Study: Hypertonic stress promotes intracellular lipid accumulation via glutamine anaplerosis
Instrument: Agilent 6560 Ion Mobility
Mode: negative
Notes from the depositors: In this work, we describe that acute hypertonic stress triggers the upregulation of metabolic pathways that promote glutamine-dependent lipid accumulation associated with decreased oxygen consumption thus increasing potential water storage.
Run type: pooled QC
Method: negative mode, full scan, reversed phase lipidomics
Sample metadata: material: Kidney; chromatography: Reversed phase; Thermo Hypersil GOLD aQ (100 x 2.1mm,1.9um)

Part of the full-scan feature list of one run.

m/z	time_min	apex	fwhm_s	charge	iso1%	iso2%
593.4093	13.20	1.4e4	22	1	48	-
755.5438	13.20	1.3e4	20	-	-	-
1419.0940	13.20	9.4e3	11	-	-	-
383.0115	13.20	8.7e3	21	-	-	-
793.6878	13.20	7.8e3	7	-	-	-
852.6052	13.22	9.3e3	10	-	-	-
1517.0954	13.22	7.9e3	8	-	-	-
906.6205	13.23	2.5e4	7	1	64	-
922.5789	13.23	2.2e4	9	1	58	-
858.5905	13.23	2.0e4	9	1	57	-
824.5738	13.23	1.9e4	12	-	-	-
1462.8765	13.23	1.6e4	6	1	87	-
1533.1556	13.23	1.1e4	5	-	-	-
1664.1790	13.23	8.1e3	4	-	-	-
1666.1885	13.23	7.7e3	5	-	-	-
640.6254	13.25	2.1e4	9	1	42	-
1602.1526	13.25	1.5e4	6	1	111	-
1588.1524	13.27	1.6e4	6	1	82	-
1647.1430	13.27	1.4e4	8	1	94	-
1558.1743	13.27	1.0e4	7	-	-	-
886.6073	13.28	2.3e4	8	-	-	-
1640.1815	13.28	2.0e4	6	-	-	-
860.5897	13.28	1.7e4	10	-	-	-
796.5501	13.28	1.4e4	11	-	-	-
846.5494	13.28	1.4e4	8	-	-	-
1595.1132	13.28	8.1e3	5	-	-	-
690.5076	13.30	2.1e4	8	1	38	-
1597.1285	13.30	1.1e4	12	-	-	-
1633.1407	13.32	1.9e4	13	1	59	40
185.3664	13.32	9.4e3	9	-	-	-
185.1190	13.32	9.0e3	5	-	-	-
194.5836	13.33	1.8e4	7	-	-	-
194.8354	13.33	1.7e4	7	2	37	-
195.0878	13.33	1.1e4	7	-	-	-
194.3310	13.33	1.0e4	8	-	-	-
1450.0842	13.35	1.8e4	8	1	103	51
201.4140	13.35	1.4e4	8	-	-	-
201.1587	13.35	1.4e4	8	-	-	-
172.9444	13.35	9.0e3	5	-	-	-
173.1855	13.35	8.8e3	5	-	-	-
200.9034	13.35	8.4e3	8	-	-	-
1434.0701	13.37	2.3e4	9	1	84	48
784.5117	13.37	1.6e4	11	1	52	-
179.4816	13.37	1.3e4	6	-	-	-
201.6691	13.37	1.0e4	8	-	-	-
178.9938	13.37	8.6e3	8	-	-	-
179.7264	13.37	8.3e3	5	-	-	-
654.5319	13.38	2.4e4	9	1	48	-
179.2376	13.38	1.2e4	8	-	-	-
185.6143	13.38	8.9e3	10	-	-	-
239.0595	13.40	1.8e4	6	-	-	-
165.0401	13.40	1.4e4	4	-	-	-
185.8626	13.40	8.9e3	9	-	-	-
207.8147	13.40	8.1e3	8	-	-	-
1658.1542	13.42	1.3e4	11	1	99	60
638.5381	13.42	1.2e4	7	1	41	-
1675.1708	13.43	2.0e4	7	1	94	51
772.5860	13.43	1.4e4	5	1	55	-
635.5971	13.43	1.4e4	22	1	38	-
1488.1095	13.43	9.9e3	15	1	46	-
162.9827	13.43	9.1e3	24	-	-	-
176.9984	13.43	8.8e3	8	-	-	-
827.6195	13.45	1.6e4	9	1	58	-
785.5772	13.45	1.1e4	18	-	-	-
173.0455	13.45	1.0e4	15	-	-	-
129.0190	13.45	1.0e4	32	-	-	-
1326.0719	13.47	2.5e4	10	-	-	-
1495.1070	13.47	1.6e4	30	-	-	-
1238.0413	13.47	8.4e3	9	1	88	-
106.4758	13.48	1.1e4	7	-	-	-
1264.0558	13.48	9.1e3	9	1	89	-
1250.0419	13.48	8.2e3	7	1	80	-
106.6752	13.50	1.0e4	7	-	-	-
1102.0493	13.52	1.2e4	8	1	87	41
1252.0541	13.52	1.1e4	8	1	83	40
593.5278	13.52	1.0e4	10	-	-	-
860.7711	13.53	2.5e4	8	1	70	-
1390.1253	13.53	2.2e4	10	1	95	94
834.7556	13.53	2.0e4	7	1	58	23
624.5214	13.53	1.7e4	8	1	33	-
594.5208	13.53	7.7e3	7	-	-	-
1416.1389	13.55	1.6e4	9	1	101	60
755.5474	13.55	1.4e4	5	-	-	-
1344.0842	13.57	2.2e4	7	1	91	51
1364.1023	13.57	1.8e4	8	1	94	-
1468.0811	13.57	1.1e4	15	-	-	-
772.5532	13.58	2.1e4	13	1	53	-
1110.0359	13.58	1.5e4	13	1	76	29
1441.1054	13.58	1.1e4	12	1	98	69
688.5272	13.58	1.0e4	17	-	-	-
1515.0947	13.60	1.2e4	9	-	-	-
185.0279	13.60	8.3e3	10	-	-	-
1624.1733	13.60	8.3e3	14	-	-	-
826.5682	13.62	1.4e4	10	-	-	-
622.5252	13.62	9.2e3	10	-	-	-
692.6629	13.62	8.8e3	12	-	-	-
957.5677	13.63	1.6e4	8	1	51	-
1577.1537	13.63	9.6e3	22	-	-	-
1450.8769	13.63	9.5e3	8	1	90	-
1679.1332	13.65	9.8e3	5	1	91	-
